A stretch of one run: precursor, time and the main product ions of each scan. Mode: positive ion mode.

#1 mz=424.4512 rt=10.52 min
| m/z | I |
| :-: | :-: |
| 102.9132 | 7 |
| 116.1092 | 13 |
| 130.1483 | 8 |
| 157.0158 | 17 |
| 158.9998 | 8 |
| 174.9922 | 10 |
| 193.0208 | 9 |
| 205.0176 | 8 |
| 273.0938 | 7 |
| 341.3466 | 11 |
| 354.3694 | 7 |
| 355.2248 | 6 |
| 368.3910 | 7 |
| 371.8952 | 7 |
| 411.2399 | 9 |
| 422.2881 | 12 |
| 422.3836 | 9 |
| 424.4521 | 100 |

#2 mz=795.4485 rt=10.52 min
| m/z | I |
| :-: | :-: |
| 117.1390 | 12 |
| 147.1195 | 11 |
| 156.1424 | 12 |
| 195.0021 | 12 |
| 199.0831 | 16 |
| 297.9310 | 9 |
| 330.1442 | 9 |
| 332.2882 | 9 |
| 357.2682 | 13 |
| 448.2467 | 9 |
| 475.3216 | 11 |
| 629.5143 | 10 |
| 630.3079 | 9 |
| 631.4777 | 12 |
| 770.5219 | 10 |
| 791.6183 | 10 |
| 793.4965 | 26 |
| 795.4599 | 100 |

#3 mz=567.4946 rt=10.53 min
| m/z | I |
| :-: | :-: |
| 106.0693 | 7 |
| 127.1151 | 6 |
| 137.1003 | 7 |
| 149.1330 | 8 |
| 177.1130 | 6 |
| 227.2247 | 8 |
| 282.2813 | 18 |
| 308.2948 | 18 |
| 310.3231 | 12 |
| 336.3234 | 11 |
| 364.3615 | 13 |
| 383.3175 | 7 |
| 523.3877 | 10 |
| 525.4059 | 6 |
| 527.4273 | 16 |
| 544.3645 | 8 |
| 564.3266 | 7 |
| 567.4924 | 100 |

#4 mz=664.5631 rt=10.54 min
| m/z | I |
| :-: | :-: |
| 159.1188 | 10 |
| 169.0139 | 9 |
| 173.1361 | 24 |
| 225.0940 | 9 |
| 255.2089 | 9 |
| 257.2296 | 8 |
| 364.3539 | 100 |
| 365.3647 | 20 |
| 380.3690 | 13 |
| 422.9351 | 13 |
| 439.1975 | 8 |
| 485.3736 | 9 |
| 497.3064 | 9 |
| 551.3224 | 15 |
| 608.3867 | 10 |
| 661.4751 | 8 |
| 661.5804 | 9 |
| 662.4828 | 8 |

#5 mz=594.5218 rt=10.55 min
| m/z | I |
| :-: | :-: |
| 95.0817 | 17 |
| 107.0908 | 12 |
| 149.1236 | 14 |
| 163.0322 | 14 |
| 173.1317 | 14 |
| 245.2282 | 11 |
| 297.1417 | 11 |
| 310.3120 | 21 |
| 311.2414 | 17 |
| 311.3159 | 16 |
| 355.2823 | 11 |
| 547.3071 | 11 |
| 551.4149 | 18 |
| 552.4318 | 15 |
| 555.4503 | 47 |
| 591.3792 | 12 |
| 592.5811 | 28 |
| 594.5151 | 100 |

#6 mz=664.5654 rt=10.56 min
| m/z | I |
| :-: | :-: |
| 118.0717 | 6 |
| 119.9563 | 6 |
| 128.1068 | 8 |
| 131.1659 | 7 |
| 133.0900 | 6 |
| 135.1208 | 6 |
| 173.1288 | 7 |
| 247.2337 | 7 |
| 362.3388 | 15 |
| 364.3223 | 17 |
| 364.3558 | 100 |
| 365.3552 | 30 |
| 439.1878 | 9 |
| 495.2651 | 11 |
| 496.2658 | 8 |
| 551.3316 | 12 |
| 622.0330 | 7 |
| 662.5379 | 6 |

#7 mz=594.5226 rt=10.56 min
| m/z | I |
| :-: | :-: |
| 111.1141 | 15 |
| 112.1092 | 16 |
| 150.0886 | 14 |
| 168.0145 | 23 |
| 184.9916 | 13 |
| 233.0486 | 15 |
| 255.2110 | 14 |
| 284.2932 | 15 |
| 287.2015 | 14 |
| 295.1236 | 14 |
| 311.3112 | 14 |
| 376.3225 | 13 |
| 402.2990 | 14 |
| 506.9796 | 16 |
| 528.5141 | 14 |
| 551.4302 | 17 |
| 555.4538 | 60 |
| 594.5240 | 100 |

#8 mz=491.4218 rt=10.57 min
| m/z | I |
| :-: | :-: |
| 97.1037 | 100 |
| 109.1009 | 60 |
| 149.1255 | 44 |
| 219.2184 | 39 |
| 225.8049 | 72 |
| 267.1653 | 49 |
| 293.1845 | 47 |
| 301.0024 | 43 |
| 315.1882 | 35 |
| 316.8058 | 36 |
| 360.9263 | 45 |
| 397.3426 | 33 |
| 421.1956 | 36 |
| 422.3283 | 52 |
| 439.3619 | 44 |
| 474.3654 | 31 |
| 475.3805 | 81 |
| 489.4224 | 93 |

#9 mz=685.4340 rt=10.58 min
| m/z | I |
| :-: | :-: |
| 135.1199 | 13 |
| 149.1334 | 35 |
| 151.1119 | 24 |
| 152.1084 | 18 |
| 257.2200 | 22 |
| 262.1578 | 15 |
| 311.3158 | 14 |
| 379.3547 | 15 |
| 384.3262 | 43 |
| 386.3447 | 31 |
| 386.3814 | 17 |
| 564.9812 | 14 |
| 583.4756 | 14 |
| 677.3959 | 15 |
| 682.9830 | 15 |
| 683.5074 | 14 |
| 683.6134 | 14 |
| 685.4419 | 100 |

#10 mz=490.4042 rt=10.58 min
| m/z | I |
| :-: | :-: |
| 125.1338 | 10 |
| 128.0615 | 9 |
| 133.9327 | 10 |
| 134.9798 | 8 |
| 149.1291 | 8 |
| 163.1498 | 10 |
| 167.9909 | 20 |
| 173.1015 | 10 |
| 175.1086 | 8 |
| 192.1816 | 10 |
| 215.1468 | 8 |
| 247.2501 | 15 |
| 288.9883 | 8 |
| 368.3905 | 8 |
| 487.4135 | 9 |
| 488.3970 | 11 |
| 488.4155 | 12 |
| 490.4061 | 100 |

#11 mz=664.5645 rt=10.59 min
| m/z | I |
| :-: | :-: |
| 133.1112 | 9 |
| 149.1322 | 11 |
| 151.1136 | 9 |
| 159.1115 | 11 |
| 173.1375 | 8 |
| 263.0735 | 8 |
| 268.2320 | 11 |
| 320.0660 | 10 |
| 362.3400 | 17 |
| 364.3604 | 100 |
| 365.3592 | 10 |
| 365.3840 | 10 |
| 378.3409 | 15 |
| 419.2017 | 17 |
| 497.3910 | 9 |
| 552.3185 | 8 |
| 578.4356 | 9 |
| 664.5712 | 10 |

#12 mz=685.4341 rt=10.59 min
| m/z | I |
| :-: | :-: |
| 100.1077 | 20 |
| 178.1723 | 20 |
| 253.1322 | 20 |
| 257.2321 | 21 |
| 273.1900 | 18 |
| 336.3438 | 19 |
| 341.2145 | 23 |
| 355.0767 | 21 |
| 384.3353 | 18 |
| 386.3417 | 23 |
| 400.3005 | 22 |
| 517.4474 | 18 |
| 604.4077 | 22 |
| 682.5728 | 27 |
| 682.6583 | 23 |
| 683.6613 | 19 |
| 683.9335 | 19 |
| 685.4413 | 100 |

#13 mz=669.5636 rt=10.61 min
| m/z | I |
| :-: | :-: |
| 121.0133 | 7 |
| 220.1021 | 7 |
| 237.0011 | 7 |
| 257.2230 | 8 |
| 265.1626 | 8 |
| 266.1659 | 8 |
| 303.1733 | 7 |
| 304.1808 | 7 |
| 364.3573 | 7 |
| 364.3789 | 8 |
| 485.3746 | 8 |
| 499.3728 | 7 |
| 561.1962 | 7 |
| 601.4628 | 10 |
| 667.5385 | 14 |
| 667.5744 | 18 |
| 667.7861 | 6 |
| 669.5604 | 100 |

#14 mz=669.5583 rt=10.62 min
| m/z | I |
| :-: | :-: |
| 111.1177 | 6 |
| 120.9641 | 5 |
| 139.0987 | 6 |
| 165.1162 | 6 |
| 175.1511 | 9 |
| 179.1079 | 5 |
| 189.0560 | 7 |
| 259.2429 | 5 |
| 303.1650 | 5 |
| 364.3697 | 5 |
| 372.3216 | 5 |
| 501.3112 | 5 |
| 507.4264 | 5 |
| 551.4973 | 8 |
| 573.4990 | 9 |
| 629.4639 | 6 |
| 649.3818 | 5 |
| 669.5627 | 100 |

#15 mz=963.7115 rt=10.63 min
| m/z | I |
| :-: | :-: |
| 117.0662 | 6 |
| 215.0766 | 10 |
| 307.2624 | 7 |
| 309.2672 | 9 |
| 355.2137 | 9 |
| 620.3367 | 6 |
| 654.4515 | 6 |
| 671.3888 | 7 |
| 793.3911 | 6 |
| 833.0351 | 6 |
| 836.3270 | 7 |
| 944.2940 | 5 |
| 959.6616 | 5 |
| 960.1329 | 7 |
| 960.6390 | 11 |
| 960.6893 | 6 |
| 961.6898 | 6 |
| 963.7072 | 100 |

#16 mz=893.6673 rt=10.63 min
| m/z | I |
| :-: | :-: |
| 192.9542 | 5 |
| 217.0925 | 3 |
| 284.2596 | 5 |
| 307.2740 | 4 |
| 377.1674 | 3 |
| 549.3925 | 3 |
| 604.5398 | 4 |
| 622.0094 | 4 |
| 646.0391 | 3 |
| 756.4857 | 3 |
| 809.9828 | 3 |
| 824.6575 | 3 |
| 829.7371 | 3 |
| 830.6567 | 3 |
| 853.6162 | 6 |
| 854.6066 | 4 |
| 891.6309 | 3 |
| 893.6647 | 100 |

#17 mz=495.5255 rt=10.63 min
| m/z | I |
| :-: | :-: |
| 165.1644 | 10 |
| 172.8615 | 10 |
| 203.0940 | 9 |
| 219.8659 | 11 |
| 267.0946 | 10 |
| 316.8081 | 13 |
| 329.2217 | 10 |
| 334.7993 | 12 |
| 368.3880 | 100 |
| 369.3960 | 11 |
| 387.1869 | 9 |
| 420.4973 | 9 |
| 450.4626 | 91 |
| 451.4679 | 50 |
| 492.4391 | 17 |
| 493.2586 | 11 |
| 493.3256 | 11 |
| 493.4481 | 17 |

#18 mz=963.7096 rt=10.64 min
| m/z | I |
| :-: | :-: |
| 242.1369 | 10 |
| 247.1039 | 8 |
| 247.1276 | 10 |
| 340.6522 | 11 |
| 549.5014 | 16 |
| 591.4955 | 9 |
| 655.9957 | 13 |
| 685.7985 | 12 |
| 692.4487 | 9 |
| 822.8975 | 12 |
| 922.6576 | 13 |
| 947.6350 | 11 |
| 960.1332 | 10 |
| 960.5793 | 8 |
| 960.6505 | 10 |
| 961.1581 | 8 |
| 961.6907 | 15 |
| 963.7097 | 100 |

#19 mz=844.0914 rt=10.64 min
| m/z | I |
| :-: | :-: |
| 157.1246 | 10 |
| 165.0685 | 6 |
| 166.0972 | 7 |
| 217.0351 | 8 |
| 239.0993 | 6 |
| 546.3755 | 6 |
| 579.3533 | 8 |
| 601.4304 | 6 |
| 681.4317 | 10 |
| 706.4976 | 6 |
| 707.6208 | 7 |
| 782.5911 | 6 |
| 788.4737 | 6 |
| 841.4791 | 9 |
| 841.5434 | 7 |
| 841.9490 | 6 |
| 842.4182 | 6 |
| 844.0892 | 100 |

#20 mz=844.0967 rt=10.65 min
| m/z | I |
| :-: | :-: |
| 142.1286 | 6 |
| 145.0913 | 10 |
| 173.1580 | 16 |
| 174.1628 | 9 |
| 177.1576 | 6 |
| 247.1065 | 9 |
| 307.2827 | 7 |
| 397.0302 | 7 |
| 699.3619 | 7 |
| 716.9204 | 6 |
| 758.0142 | 8 |
| 803.1970 | 7 |
| 810.5176 | 6 |
| 841.5681 | 6 |
| 842.1116 | 6 |
| 842.4139 | 7 |
| 842.5423 | 7 |
| 844.0927 | 100 |

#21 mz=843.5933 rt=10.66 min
| m/z | I |
| :-: | :-: |
| 173.1575 | 7 |
| 185.1356 | 5 |
| 231.1104 | 4 |
| 248.1261 | 5 |
| 261.1252 | 5 |
| 347.1364 | 4 |
| 432.1434 | 6 |
| 500.2382 | 4 |
| 615.4998 | 6 |
| 673.4349 | 5 |
| 719.5233 | 12 |
| 719.6394 | 6 |
| 788.5146 | 5 |
| 806.0528 | 5 |
| 822.2890 | 8 |
| 834.1230 | 6 |
| 840.5889 | 5 |
| 843.5869 | 100 |

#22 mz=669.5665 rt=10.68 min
| m/z | I |
| :-: | :-: |
| 131.0754 | 23 |
| 145.0996 | 26 |
| 150.0302 | 20 |
| 173.1410 | 15 |
| 177.1619 | 24 |
| 265.1911 | 17 |
| 269.1448 | 15 |
| 364.3520 | 24 |
| 365.3572 | 17 |
| 366.3606 | 17 |
| 369.1773 | 15 |
| 497.4255 | 16 |
| 623.5967 | 16 |
| 666.4562 | 17 |
| 666.5127 | 16 |
| 666.5708 | 18 |
| 667.5637 | 17 |
| 669.5587 | 100 |

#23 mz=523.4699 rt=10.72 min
| m/z | I |
| :-: | :-: |
| 147.0241 | 8 |
| 191.1212 | 9 |
| 259.1798 | 7 |
| 268.2610 | 11 |
| 339.2391 | 8 |
| 378.9934 | 9 |
| 395.2919 | 6 |
| 410.4473 | 6 |
| 424.3345 | 6 |
| 440.4306 | 9 |
| 477.3781 | 6 |
| 477.4083 | 6 |
| 479.4457 | 9 |
| 481.4370 | 6 |
| 520.4701 | 28 |
| 521.4743 | 10 |
| 521.5051 | 12 |
| 523.4670 | 100 |

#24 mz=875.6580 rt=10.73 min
| m/z | I |
| :-: | :-: |
| 149.0409 | 3 |
| 169.0794 | 2 |
| 176.1429 | 2 |
| 315.0056 | 2 |
| 404.3584 | 2 |
| 483.2269 | 2 |
| 506.2104 | 2 |
| 516.2567 | 3 |
| 527.3820 | 2 |
| 565.2814 | 2 |
| 569.1295 | 3 |
| 572.4578 | 2 |
| 579.2774 | 3 |
| 736.4850 | 3 |
| 776.0676 | 2 |
| 873.6144 | 3 |
| 873.7267 | 2 |
| 875.6564 | 100 |

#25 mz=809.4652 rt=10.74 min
| m/z | I |
| :-: | :-: |
| 135.1194 | 7 |
| 147.9572 | 7 |
| 191.1832 | 8 |
| 235.0626 | 9 |
| 300.1604 | 7 |
| 308.3058 | 8 |
| 309.3002 | 6 |
| 328.2995 | 6 |
| 345.1543 | 7 |
| 673.5074 | 6 |
| 682.6168 | 7 |
| 726.3688 | 6 |
| 743.4911 | 11 |
| 748.5207 | 6 |
| 805.5247 | 6 |
| 805.6139 | 10 |
| 807.6351 | 10 |
| 809.4596 | 100 |

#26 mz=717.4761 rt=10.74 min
| m/z | I |
| :-: | :-: |
| 126.1286 | 9 |
| 171.1163 | 10 |
| 173.1343 | 9 |
| 195.0031 | 100 |
| 281.2900 | 11 |
| 299.2646 | 7 |
| 318.1843 | 7 |
| 387.2783 | 8 |
| 497.0161 | 7 |
| 523.4756 | 15 |
| 524.5616 | 9 |
| 547.2250 | 9 |
| 551.4925 | 7 |
| 644.6113 | 8 |
| 697.0681 | 7 |
| 714.9906 | 10 |
| 715.5767 | 8 |
| 717.4785 | 17 |

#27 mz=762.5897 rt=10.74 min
| m/z | I |
| :-: | :-: |
| 134.0629 | 12 |
| 136.0741 | 17 |
| 250.1117 | 12 |
| 296.1689 | 16 |
| 362.1995 | 12 |
| 403.3432 | 12 |
| 418.2542 | 17 |
| 430.2984 | 19 |
| 430.3493 | 12 |
| 494.3446 | 15 |
| 538.3329 | 14 |
| 605.4636 | 15 |
| 606.4896 | 21 |
| 650.4568 | 16 |
| 651.4811 | 13 |
| 759.6491 | 12 |
| 760.5637 | 18 |
| 762.5938 | 100 |

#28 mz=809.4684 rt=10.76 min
| m/z | I |
| :-: | :-: |
| 151.0942 | 3 |
| 168.1381 | 3 |
| 194.9987 | 5 |
| 202.1730 | 3 |
| 208.9849 | 3 |
| 224.9307 | 3 |
| 507.2572 | 4 |
| 520.0587 | 3 |
| 653.4186 | 3 |
| 689.2670 | 3 |
| 721.1793 | 3 |
| 725.3505 | 3 |
| 805.4766 | 3 |
| 805.5226 | 3 |
| 805.6133 | 17 |
| 806.6331 | 23 |
| 807.6375 | 7 |
| 809.4641 | 100 |

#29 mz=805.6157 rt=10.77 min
| m/z | I |
| :-: | :-: |
| 117.9653 | 4 |
| 177.1628 | 9 |
| 183.0216 | 4 |
| 195.1263 | 5 |
| 251.1134 | 4 |
| 256.2136 | 3 |
| 269.2545 | 5 |
| 279.2673 | 4 |
| 414.2390 | 4 |
| 423.1945 | 5 |
| 447.9056 | 4 |
| 583.3010 | 4 |
| 763.9240 | 4 |
| 789.4982 | 6 |
| 802.8828 | 4 |
| 803.5452 | 4 |
| 803.7816 | 4 |
| 805.6143 | 100 |

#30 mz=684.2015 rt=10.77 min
| m/z | I |
| :-: | :-: |
| 147.0650 | 41 |
| 149.0444 | 34 |
| 207.0357 | 21 |
| 221.0814 | 40 |
| 239.0930 | 49 |
| 241.0900 | 19 |
| 299.0577 | 30 |
| 300.0736 | 30 |
| 341.0158 | 32 |
| 342.0214 | 30 |
| 343.0139 | 28 |
| 355.0696 | 73 |
| 359.0292 | 100 |
| 360.0258 | 24 |
| 371.0948 | 20 |
| 429.0829 | 76 |
| 430.0956 | 26 |
| 431.0876 | 29 |

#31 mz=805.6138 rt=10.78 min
| m/z | I |
| :-: | :-: |
| 117.0710 | 6 |
| 158.9898 | 6 |
| 239.1068 | 5 |
| 261.2192 | 5 |
| 362.3478 | 6 |
| 409.1849 | 5 |
| 449.1827 | 6 |
| 537.2717 | 7 |
| 735.5715 | 6 |
| 746.5941 | 5 |
| 759.6049 | 5 |
| 802.1962 | 5 |
| 802.4754 | 6 |
| 802.5724 | 8 |
| 803.2083 | 5 |
| 803.5541 | 9 |
| 803.6259 | 6 |
| 805.6186 | 100 |

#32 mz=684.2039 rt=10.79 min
| m/z | I |
| :-: | :-: |
| 221.0825 | 51 |
| 225.0429 | 46 |
| 239.1004 | 32 |
| 267.0016 | 37 |
| 285.0103 | 41 |
| 341.0124 | 87 |
| 342.0134 | 36 |
| 343.0080 | 19 |
| 355.0644 | 63 |
| 356.0719 | 46 |
| 357.0551 | 19 |
| 359.0278 | 100 |
| 360.0353 | 24 |
| 361.0211 | 29 |
| 400.9908 | 20 |
| 418.9911 | 33 |
| 429.0823 | 38 |
| 430.0868 | 30 |

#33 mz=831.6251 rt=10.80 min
| m/z | I |
| :-: | :-: |
| 173.0780 | 4 |
| 221.0835 | 6 |
| 239.0975 | 5 |
| 241.0945 | 3 |
| 266.9999 | 6 |
| 268.0924 | 3 |
| 281.0489 | 3 |
| 285.0992 | 5 |
| 299.0625 | 4 |
| 355.0685 | 18 |
| 356.0641 | 4 |
| 357.0685 | 3 |
| 416.0421 | 3 |
| 683.4072 | 3 |
| 684.4134 | 3 |
| 775.6448 | 3 |
| 828.1471 | 3 |
| 831.6322 | 100 |

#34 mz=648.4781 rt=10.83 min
| m/z | I |
| :-: | :-: |
| 119.0841 | 17 |
| 205.2007 | 15 |
| 239.1148 | 18 |
| 249.1969 | 13 |
| 267.1588 | 17 |
| 277.1335 | 15 |
| 295.1721 | 15 |
| 325.1205 | 14 |
| 327.3506 | 24 |
| 332.3047 | 13 |
| 336.3090 | 15 |
| 365.2792 | 14 |
| 394.4031 | 17 |
| 410.3708 | 13 |
| 489.4023 | 14 |
| 546.3867 | 13 |
| 646.5394 | 25 |
| 648.4781 | 100 |

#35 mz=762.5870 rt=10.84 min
| m/z | I |
| :-: | :-: |
| 119.0833 | 11 |
| 135.0821 | 12 |
| 137.1309 | 10 |
| 166.0836 | 11 |
| 240.1448 | 10 |
| 261.1338 | 8 |
| 301.0675 | 8 |
| 320.1525 | 10 |
| 324.1450 | 8 |
| 331.2740 | 8 |
| 418.2527 | 8 |
| 539.3152 | 8 |
| 595.2871 | 10 |
| 639.5565 | 9 |
| 650.4587 | 15 |
| 651.4578 | 15 |
| 699.4802 | 9 |
| 762.5801 | 100 |

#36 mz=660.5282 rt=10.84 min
| m/z | I |
| :-: | :-: |
| 136.0513 | 21 |
| 147.0447 | 12 |
| 157.1033 | 16 |
| 159.0540 | 14 |
| 199.0766 | 13 |
| 208.2101 | 15 |
| 225.1149 | 12 |
| 257.2273 | 20 |
| 275.2732 | 13 |
| 349.2241 | 13 |
| 360.3262 | 39 |
| 362.3368 | 12 |
| 397.2278 | 16 |
| 657.4973 | 15 |
| 658.5239 | 20 |
| 658.5840 | 15 |
| 658.6748 | 16 |
| 660.5333 | 100 |

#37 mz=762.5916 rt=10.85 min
| m/z | I |
| :-: | :-: |
| 95.0893 | 6 |
| 162.9740 | 7 |
| 198.9763 | 10 |
| 244.1230 | 10 |
| 341.2325 | 6 |
| 344.1968 | 6 |
| 400.2662 | 6 |
| 408.1903 | 7 |
| 520.3350 | 8 |
| 606.3788 | 7 |
| 650.4570 | 8 |
| 651.4670 | 12 |
| 701.7244 | 6 |
| 743.5486 | 8 |
| 758.6289 | 7 |
| 759.5726 | 9 |
| 760.5577 | 11 |
| 762.5930 | 100 |

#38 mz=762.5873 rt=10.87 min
| m/z | I |
| :-: | :-: |
| 114.0556 | 70 |
| 172.0406 | 84 |
| 184.0962 | 54 |
| 190.9689 | 65 |
| 217.1122 | 55 |
| 242.0246 | 54 |
| 251.0723 | 53 |
| 262.1430 | 57 |
| 299.1941 | 53 |
| 332.2900 | 60 |
| 384.3342 | 80 |
| 408.2146 | 53 |
| 449.2109 | 57 |
| 460.2712 | 55 |
| 561.4453 | 57 |
| 650.4673 | 100 |
| 653.4377 | 55 |
| 760.5754 | 67 |

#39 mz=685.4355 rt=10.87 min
| m/z | I |
| :-: | :-: |
| 114.0646 | 21 |
| 124.0898 | 13 |
| 131.0869 | 13 |
| 132.0829 | 14 |
| 165.1286 | 14 |
| 166.1033 | 17 |
| 187.1576 | 13 |
| 225.0420 | 12 |
| 264.1360 | 14 |
| 288.1278 | 12 |
| 301.2157 | 14 |
| 309.2787 | 13 |
| 338.3383 | 14 |
| 341.0164 | 23 |
| 372.2662 | 15 |
| 400.3202 | 12 |
| 587.5128 | 13 |
| 685.4286 | 100 |

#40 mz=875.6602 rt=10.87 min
| m/z | I |
| :-: | :-: |
| 307.2676 | 13 |
| 364.3416 | 12 |
| 381.1711 | 9 |
| 421.0484 | 9 |
| 443.1392 | 10 |
| 490.1963 | 12 |
| 754.5032 | 8 |
| 787.4960 | 7 |
| 810.4633 | 10 |
| 816.5115 | 10 |
| 834.5571 | 8 |
| 872.1808 | 11 |
| 872.6150 | 26 |
| 873.1163 | 39 |
| 873.6284 | 17 |
| 874.0656 | 8 |
| 874.1113 | 17 |
| 875.6616 | 100 |

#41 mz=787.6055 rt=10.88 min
| m/z | I |
| :-: | :-: |
| 107.0840 | 7 |
| 119.9569 | 5 |
| 166.0470 | 5 |
| 184.0725 | 4 |
| 192.9852 | 5 |
| 193.1313 | 5 |
| 195.0018 | 11 |
| 198.9767 | 5 |
| 303.2337 | 4 |
| 307.2796 | 5 |
| 359.2009 | 5 |
| 683.4184 | 4 |
| 784.1948 | 6 |
| 784.5113 | 4 |
| 785.5487 | 8 |
| 785.6498 | 5 |
| 786.0111 | 4 |
| 787.6116 | 100 |

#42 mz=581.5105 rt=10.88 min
| m/z | I |
| :-: | :-: |
| 112.1164 | 8 |
| 167.9953 | 12 |
| 218.1733 | 8 |
| 257.2425 | 7 |
| 282.2761 | 15 |
| 283.2695 | 10 |
| 301.2141 | 18 |
| 310.3119 | 20 |
| 327.2287 | 27 |
| 330.2748 | 8 |
| 336.3253 | 8 |
| 365.2674 | 7 |
| 538.4119 | 9 |
| 539.4260 | 9 |
| 540.4259 | 8 |
| 543.0204 | 7 |
| 579.4619 | 10 |
| 581.5108 | 100 |

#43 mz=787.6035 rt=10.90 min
| m/z | I |
| :-: | :-: |
| 167.9935 | 2 |
| 195.0016 | 2 |
| 216.9882 | 2 |
| 229.9227 | 1 |
| 242.1366 | 2 |
| 261.1986 | 2 |
| 304.0788 | 2 |
| 359.2137 | 1 |
| 365.4163 | 3 |
| 490.1578 | 2 |
| 528.3028 | 2 |
| 652.7745 | 2 |
| 739.8009 | 2 |
| 784.2078 | 1 |
| 784.5549 | 2 |
| 784.9633 | 2 |
| 785.5729 | 3 |
| 787.6034 | 100 |

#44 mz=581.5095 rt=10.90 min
| m/z | I |
| :-: | :-: |
| 111.0703 | 6 |
| 142.1217 | 7 |
| 145.1059 | 6 |
| 167.9955 | 9 |
| 170.1866 | 5 |
| 228.1176 | 5 |
| 282.2768 | 19 |
| 301.2151 | 16 |
| 310.3073 | 6 |
| 327.2266 | 24 |
| 328.2303 | 6 |
| 330.2644 | 6 |
| 332.2298 | 5 |
| 363.3499 | 5 |
| 533.4573 | 5 |
| 539.4246 | 7 |
| 542.4348 | 6 |
| 581.5128 | 100 |

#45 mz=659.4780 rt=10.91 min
| m/z | I |
| :-: | :-: |
| 224.1530 | 10 |
| 251.1052 | 11 |
| 267.2880 | 12 |
| 299.2381 | 11 |
| 389.0227 | 10 |
| 487.8300 | 12 |
| 527.1192 | 14 |
| 538.3066 | 18 |
| 538.4834 | 14 |
| 587.2626 | 11 |
| 589.2702 | 10 |
| 591.4941 | 100 |
| 592.4992 | 17 |
| 656.4779 | 24 |
| 656.5283 | 16 |
| 657.4152 | 10 |
| 657.4709 | 18 |
| 659.4855 | 14 |

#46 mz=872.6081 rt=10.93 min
| m/z | I |
| :-: | :-: |
| 161.1337 | 23 |
| 173.1318 | 44 |
| 231.1991 | 21 |
| 300.9956 | 20 |
| 367.0558 | 19 |
| 369.3961 | 21 |
| 527.3794 | 19 |
| 627.1708 | 20 |
| 636.2679 | 27 |
| 735.4432 | 21 |
| 735.9419 | 20 |
| 805.6813 | 27 |
| 813.6176 | 40 |
| 825.5427 | 25 |
| 831.0760 | 31 |
| 856.6043 | 21 |
| 870.4532 | 21 |
| 872.6190 | 100 |

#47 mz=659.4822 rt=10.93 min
| m/z | I |
| :-: | :-: |
| 138.1292 | 15 |
| 164.1500 | 19 |
| 167.0811 | 18 |
| 225.0885 | 13 |
| 259.7180 | 17 |
| 285.2523 | 12 |
| 317.2021 | 13 |
| 346.2736 | 13 |
| 360.3354 | 17 |
| 374.3074 | 19 |
| 376.3346 | 14 |
| 436.9925 | 20 |
| 578.4957 | 18 |
| 589.5207 | 14 |
| 591.4905 | 100 |
| 592.5021 | 38 |
| 657.2445 | 16 |
| 657.4310 | 23 |

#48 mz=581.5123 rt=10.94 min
| m/z | I |
| :-: | :-: |
| 117.1101 | 6 |
| 156.1356 | 6 |
| 167.9930 | 11 |
| 173.1370 | 10 |
| 254.2477 | 6 |
| 282.2793 | 10 |
| 301.2110 | 36 |
| 302.2158 | 9 |
| 310.3087 | 12 |
| 327.2295 | 26 |
| 328.2332 | 11 |
| 329.2483 | 8 |
| 330.2705 | 7 |
| 336.3231 | 13 |
| 534.4794 | 6 |
| 542.4360 | 13 |
| 579.4852 | 11 |
| 581.5142 | 100 |

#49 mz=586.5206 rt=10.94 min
| m/z | I |
| :-: | :-: |
| 106.0573 | 19 |
| 167.9949 | 20 |
| 282.2828 | 46 |
| 301.2127 | 16 |
| 304.2643 | 32 |
| 310.3075 | 22 |
| 311.3105 | 20 |
| 327.2258 | 25 |
| 332.2873 | 38 |
| 333.2982 | 21 |
| 334.2967 | 20 |
| 341.2071 | 16 |
| 519.0435 | 17 |
| 542.4622 | 16 |
| 583.5255 | 22 |
| 584.4338 | 23 |
| 584.5180 | 20 |
| 586.5211 | 100 |

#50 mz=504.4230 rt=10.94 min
| m/z | I |
| :-: | :-: |
| 119.9533 | 5 |
| 217.1955 | 10 |
| 308.9770 | 5 |
| 319.3356 | 4 |
| 331.3365 | 5 |
| 338.0106 | 4 |
| 345.3523 | 5 |
| 355.3324 | 4 |
| 382.2997 | 5 |
| 392.3067 | 6 |
| 419.2480 | 7 |
| 421.3262 | 5 |
| 428.2440 | 6 |
| 489.3912 | 4 |
| 501.3302 | 4 |
| 501.4022 | 5 |
| 502.4301 | 9 |
| 504.4167 | 100 |

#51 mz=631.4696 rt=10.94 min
| m/z | I |
| :-: | :-: |
| 133.1043 | 83 |
| 147.1196 | 58 |
| 195.0432 | 95 |
| 208.1394 | 64 |
| 225.1474 | 59 |
| 272.1333 | 59 |
| 462.4018 | 100 |
| 470.0840 | 65 |
| 490.1439 | 78 |
| 560.3724 | 88 |
| 560.4633 | 65 |
| 562.3135 | 77 |
| 593.4042 | 62 |
| 593.4660 | 71 |
| 613.5036 | 68 |
| 628.5080 | 67 |
| 629.4551 | 71 |
| 629.5151 | 69 |

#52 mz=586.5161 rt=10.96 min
| m/z | I |
| :-: | :-: |
| 187.0997 | 11 |
| 193.1086 | 10 |
| 201.1537 | 11 |
| 229.0334 | 13 |
| 282.2806 | 13 |
| 298.2536 | 12 |
| 301.2132 | 25 |
| 304.2678 | 53 |
| 310.3079 | 16 |
| 327.2253 | 28 |
| 332.2925 | 28 |
| 418.3649 | 14 |
| 543.4570 | 13 |
| 546.4564 | 18 |
| 583.2697 | 15 |
| 584.4789 | 10 |
| 584.5128 | 21 |
| 586.5212 | 100 |

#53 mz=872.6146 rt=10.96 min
| m/z | I |
| :-: | :-: |
| 115.1152 | 9 |
| 231.1928 | 5 |
| 332.2575 | 5 |
| 460.2144 | 5 |
| 466.4104 | 4 |
| 525.1813 | 5 |
| 608.5511 | 8 |
| 620.3937 | 5 |
| 787.4001 | 4 |
| 805.5944 | 4 |
| 840.5628 | 5 |
| 868.6536 | 5 |
| 868.7094 | 5 |
| 869.7930 | 6 |
| 869.8358 | 4 |
| 870.3985 | 4 |
| 870.5594 | 5 |
| 872.6172 | 100 |

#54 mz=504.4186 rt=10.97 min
| m/z | I |
| :-: | :-: |
| 100.1142 | 11 |
| 115.9665 | 8 |
| 121.1040 | 7 |
| 133.1012 | 8 |
| 134.1024 | 8 |
| 167.9908 | 9 |
| 168.9980 | 6 |
| 189.1603 | 7 |
| 212.1564 | 7 |
| 221.2334 | 10 |
| 241.1976 | 6 |
| 251.1718 | 7 |
| 303.8045 | 8 |
| 365.7755 | 7 |
| 368.3686 | 7 |
| 501.4192 | 7 |
| 502.4464 | 11 |
| 504.4144 | 100 |

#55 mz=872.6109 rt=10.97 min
| m/z | I |
| :-: | :-: |
| 117.0893 | 10 |
| 173.1499 | 12 |
| 191.1021 | 11 |
| 308.2042 | 8 |
| 375.1682 | 12 |
| 591.5461 | 12 |
| 707.4360 | 9 |
| 739.4796 | 11 |
| 759.4492 | 9 |
| 803.4874 | 10 |
| 804.0708 | 9 |
| 807.4612 | 11 |
| 858.1718 | 10 |
| 869.5159 | 10 |
| 869.6652 | 9 |
| 870.4976 | 12 |
| 870.6005 | 8 |
| 872.6166 | 100 |

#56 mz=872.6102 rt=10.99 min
| m/z | I |
| :-: | :-: |
| 115.0670 | 9 |
| 127.0733 | 11 |
| 175.1321 | 10 |
| 248.1590 | 13 |
| 309.0213 | 11 |
| 311.2965 | 16 |
| 360.9679 | 10 |
| 387.2197 | 13 |
| 415.2049 | 10 |
| 610.4803 | 13 |
| 611.5759 | 10 |
| 651.4991 | 13 |
| 706.8231 | 11 |
| 725.4611 | 9 |
| 748.3362 | 9 |
| 810.6777 | 10 |
| 870.0231 | 14 |
| 872.6140 | 100 |

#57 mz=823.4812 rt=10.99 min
| m/z | I |
| :-: | :-: |
| 117.9480 | 11 |
| 180.1358 | 12 |
| 182.1541 | 10 |
| 216.9920 | 10 |
| 256.2187 | 11 |
| 296.9988 | 9 |
| 307.1994 | 10 |
| 308.2950 | 9 |
| 486.3562 | 10 |
| 487.8104 | 15 |
| 584.6700 | 10 |
| 643.3405 | 15 |
| 716.5002 | 9 |
| 757.4759 | 9 |
| 783.4783 | 18 |
| 802.5920 | 9 |
| 821.5504 | 11 |
| 823.4757 | 100 |

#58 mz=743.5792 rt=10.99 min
| m/z | I |
| :-: | :-: |
| 163.1512 | 6 |
| 176.9924 | 7 |
| 190.1697 | 7 |
| 195.0049 | 46 |
| 317.0020 | 6 |
| 327.2195 | 13 |
| 328.2873 | 8 |
| 367.0051 | 7 |
| 522.2996 | 8 |
| 649.3995 | 6 |
| 687.6000 | 6 |
| 699.4577 | 17 |
| 700.4581 | 17 |
| 740.4395 | 13 |
| 740.6529 | 7 |
| 741.5368 | 6 |
| 742.0252 | 9 |
| 743.5823 | 100 |

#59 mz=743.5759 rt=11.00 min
| m/z | I |
| :-: | :-: |
| 121.1037 | 6 |
| 195.0031 | 43 |
| 239.0665 | 6 |
| 271.1054 | 5 |
| 312.2477 | 7 |
| 327.3013 | 5 |
| 362.3341 | 5 |
| 475.2358 | 4 |
| 521.3072 | 7 |
| 551.4987 | 8 |
| 552.5055 | 5 |
| 633.4281 | 11 |
| 634.4279 | 6 |
| 700.4935 | 8 |
| 740.4917 | 5 |
| 741.1391 | 6 |
| 741.4833 | 4 |
| 743.5816 | 100 |

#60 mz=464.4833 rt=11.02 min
| m/z | I |
| :-: | :-: |
| 130.1240 | 6 |
| 186.1893 | 4 |
| 204.0967 | 5 |
| 236.2399 | 6 |
| 237.2383 | 4 |
| 355.2194 | 4 |
| 376.2172 | 5 |
| 382.4033 | 100 |
| 383.4080 | 26 |
| 384.4099 | 8 |
| 400.9056 | 4 |
| 421.9427 | 4 |
| 422.4505 | 5 |
| 446.3129 | 4 |
| 462.3916 | 6 |
| 462.4863 | 6 |
| 462.5204 | 4 |
| 464.4845 | 24 |

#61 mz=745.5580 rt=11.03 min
| m/z | I |
| :-: | :-: |
| 112.0678 | 10 |
| 121.1013 | 7 |
| 137.0707 | 8 |
| 153.1322 | 8 |
| 195.0039 | 100 |
| 327.2267 | 12 |
| 361.3014 | 7 |
| 434.2372 | 8 |
| 436.1410 | 9 |
| 521.3115 | 9 |
| 552.5001 | 14 |
| 609.4862 | 20 |
| 633.4351 | 26 |
| 677.4216 | 8 |
| 724.8022 | 8 |
| 727.6972 | 9 |
| 743.5897 | 38 |
| 745.5624 | 96 |

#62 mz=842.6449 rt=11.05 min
| m/z | I |
| :-: | :-: |
| 301.0619 | 8 |
| 327.0793 | 6 |
| 452.2181 | 9 |
| 478.1503 | 9 |
| 491.0313 | 6 |
| 506.2682 | 6 |
| 533.3468 | 6 |
| 536.9766 | 6 |
| 618.4046 | 6 |
| 728.5195 | 9 |
| 730.5179 | 13 |
| 731.5201 | 6 |
| 812.0312 | 8 |
| 821.6572 | 8 |
| 839.6320 | 11 |
| 840.1912 | 6 |
| 840.6169 | 15 |
| 842.6531 | 100 |

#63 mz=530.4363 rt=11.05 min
| m/z | I |
| :-: | :-: |
| 119.0850 | 9 |
| 131.0821 | 9 |
| 133.1042 | 9 |
| 135.1144 | 7 |
| 149.1391 | 6 |
| 163.0553 | 7 |
| 165.1620 | 9 |
| 203.0634 | 9 |
| 217.2025 | 7 |
| 235.2541 | 8 |
| 260.1875 | 7 |
| 332.8014 | 7 |
| 389.3818 | 8 |
| 480.4769 | 8 |
| 487.4635 | 7 |
| 527.4092 | 11 |
| 528.5458 | 7 |
| 530.4343 | 100 |

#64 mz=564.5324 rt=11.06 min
| m/z | I |
| :-: | :-: |
| 104.9936 | 17 |
| 144.0917 | 14 |
| 282.2792 | 71 |
| 283.2835 | 25 |
| 286.2095 | 19 |
| 304.2806 | 18 |
| 308.2969 | 44 |
| 309.2984 | 16 |
| 310.3096 | 100 |
| 310.3585 | 15 |
| 325.2726 | 16 |
| 327.3345 | 14 |
| 519.4462 | 15 |
| 561.3752 | 18 |
| 561.4653 | 34 |
| 562.3961 | 14 |
| 562.4684 | 34 |
| 562.5354 | 20 |

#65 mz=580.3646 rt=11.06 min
| m/z | I |
| :-: | :-: |
| 119.0902 | 10 |
| 159.1190 | 20 |
| 167.9949 | 100 |
| 169.0008 | 16 |
| 171.1206 | 10 |
| 282.2869 | 15 |
| 301.2146 | 13 |
| 309.2995 | 12 |
| 322.3120 | 10 |
| 327.2324 | 11 |
| 395.3658 | 15 |
| 396.3799 | 10 |
| 512.3359 | 11 |
| 533.4744 | 11 |
| 541.4554 | 18 |
| 562.3328 | 14 |
| 562.3580 | 13 |
| 577.4438 | 15 |

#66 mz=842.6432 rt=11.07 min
| m/z | I |
| :-: | :-: |
| 122.0624 | 12 |
| 125.0694 | 6 |
| 169.1338 | 6 |
| 173.1090 | 6 |
| 477.3193 | 13 |
| 506.2647 | 6 |
| 574.3796 | 9 |
| 620.4026 | 6 |
| 651.4354 | 6 |
| 705.5612 | 6 |
| 719.5112 | 10 |
| 729.5030 | 6 |
| 730.5221 | 11 |
| 802.5712 | 7 |
| 838.5729 | 9 |
| 839.6763 | 9 |
| 840.6180 | 14 |
| 842.6556 | 100 |

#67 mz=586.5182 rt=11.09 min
| m/z | I |
| :-: | :-: |
| 106.0665 | 18 |
| 142.1201 | 14 |
| 163.1491 | 12 |
| 282.2802 | 13 |
| 303.2379 | 27 |
| 304.2658 | 49 |
| 305.2585 | 12 |
| 310.3125 | 40 |
| 311.3107 | 15 |
| 349.2820 | 12 |
| 402.3221 | 16 |
| 541.4489 | 14 |
| 542.4530 | 14 |
| 557.9918 | 18 |
| 583.4881 | 21 |
| 584.4562 | 17 |
| 584.5197 | 37 |
| 586.5208 | 100 |

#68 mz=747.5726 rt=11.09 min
| m/z | I |
| :-: | :-: |
| 127.1474 | 5 |
| 183.1175 | 5 |
| 188.0937 | 5 |
| 195.0048 | 22 |
| 253.0764 | 5 |
| 537.2707 | 7 |
| 551.5008 | 9 |
| 573.4847 | 5 |
| 633.4371 | 5 |
| 634.4203 | 6 |
| 635.4489 | 9 |
| 636.4334 | 7 |
| 687.5824 | 5 |
| 743.5760 | 8 |
| 744.5815 | 7 |
| 745.5054 | 9 |
| 745.5662 | 21 |
| 747.5717 | 100 |

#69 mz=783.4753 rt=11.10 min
| m/z | I |
| :-: | :-: |
| 126.0598 | 6 |
| 175.1559 | 5 |
| 194.9993 | 4 |
| 201.1660 | 6 |
| 265.1567 | 5 |
| 297.1354 | 6 |
| 400.2753 | 5 |
| 429.3052 | 4 |
| 503.2725 | 5 |
| 609.5044 | 6 |
| 713.4868 | 4 |
| 719.5319 | 8 |
| 755.5256 | 4 |
| 781.1880 | 5 |
| 781.4540 | 5 |
| 781.6428 | 5 |
| 781.6755 | 6 |
| 783.4755 | 100 |

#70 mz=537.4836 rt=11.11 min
| m/z | I |
| :-: | :-: |
| 133.0726 | 9 |
| 184.1692 | 8 |
| 253.1586 | 10 |
| 255.2550 | 7 |
| 281.2895 | 16 |
| 282.2814 | 25 |
| 286.1407 | 7 |
| 286.2125 | 9 |
| 300.3102 | 10 |
| 310.3152 | 11 |
| 311.3190 | 7 |
| 319.7996 | 8 |
| 430.4080 | 10 |
| 435.3128 | 8 |
| 444.5394 | 6 |
| 534.3058 | 10 |
| 535.4312 | 7 |
| 537.4858 | 100 |

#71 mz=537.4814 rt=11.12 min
| m/z | I |
| :-: | :-: |
| 111.1178 | 34 |
| 151.9844 | 27 |
| 167.9973 | 29 |
| 213.0356 | 31 |
| 216.1294 | 22 |
| 239.2130 | 34 |
| 267.1705 | 23 |
| 282.2766 | 100 |
| 302.1319 | 24 |
| 310.3077 | 38 |
| 319.7885 | 23 |
| 326.8135 | 23 |
| 385.1475 | 22 |
| 468.9853 | 29 |
| 472.3395 | 22 |
| 497.2782 | 20 |
| 535.4562 | 33 |
| 535.5006 | 39 |

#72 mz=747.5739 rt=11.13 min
| m/z | I |
| :-: | :-: |
| 173.1317 | 6 |
| 187.1523 | 6 |
| 195.0035 | 31 |
| 211.0735 | 5 |
| 278.2461 | 5 |
| 328.3121 | 6 |
| 363.3538 | 5 |
| 433.2327 | 5 |
| 505.3166 | 7 |
| 523.3418 | 8 |
| 551.5097 | 11 |
| 553.4609 | 5 |
| 593.4985 | 5 |
| 635.4465 | 8 |
| 636.4288 | 5 |
| 744.5106 | 5 |
| 745.5607 | 13 |
| 747.5751 | 100 |

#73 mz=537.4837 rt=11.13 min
| m/z | I |
| :-: | :-: |
| 113.0593 | 7 |
| 225.2224 | 8 |
| 235.1194 | 5 |
| 266.9994 | 6 |
| 282.2811 | 41 |
| 283.2780 | 6 |
| 302.1895 | 6 |
| 310.3191 | 8 |
| 313.2700 | 7 |
| 324.2568 | 5 |
| 363.7855 | 6 |
| 364.2240 | 7 |
| 453.9824 | 4 |
| 496.2904 | 8 |
| 519.5386 | 7 |
| 534.2902 | 6 |
| 535.5020 | 12 |
| 537.4821 | 100 |

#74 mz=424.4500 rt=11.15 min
| m/z | I |
| :-: | :-: |
| 116.1095 | 9 |
| 116.9805 | 6 |
| 157.0123 | 6 |
| 173.0099 | 4 |
| 180.1343 | 6 |
| 184.1749 | 8 |
| 213.0452 | 6 |
| 239.0915 | 4 |
| 264.0721 | 6 |
| 324.1555 | 6 |
| 337.1352 | 5 |
| 347.2207 | 5 |
| 357.1865 | 7 |
| 406.0298 | 6 |
| 422.2007 | 5 |
| 422.3301 | 4 |
| 422.3676 | 10 |
| 424.4500 | 100 |

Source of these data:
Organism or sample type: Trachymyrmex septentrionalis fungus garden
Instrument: maXis
Preparation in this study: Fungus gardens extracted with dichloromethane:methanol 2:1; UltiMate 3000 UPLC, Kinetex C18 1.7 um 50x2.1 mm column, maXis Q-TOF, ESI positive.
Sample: latitude and longitude as deposited: 35.88 N, 78.76 W; method: reverse phase C18, ESI positive, maXis Q-TOF; material: fungus garden; extract: dichloromethane-methanol 2:1
Project: IIN - Fungus-growing T. septentrionalis Gardens Extracts LC-MS/MS
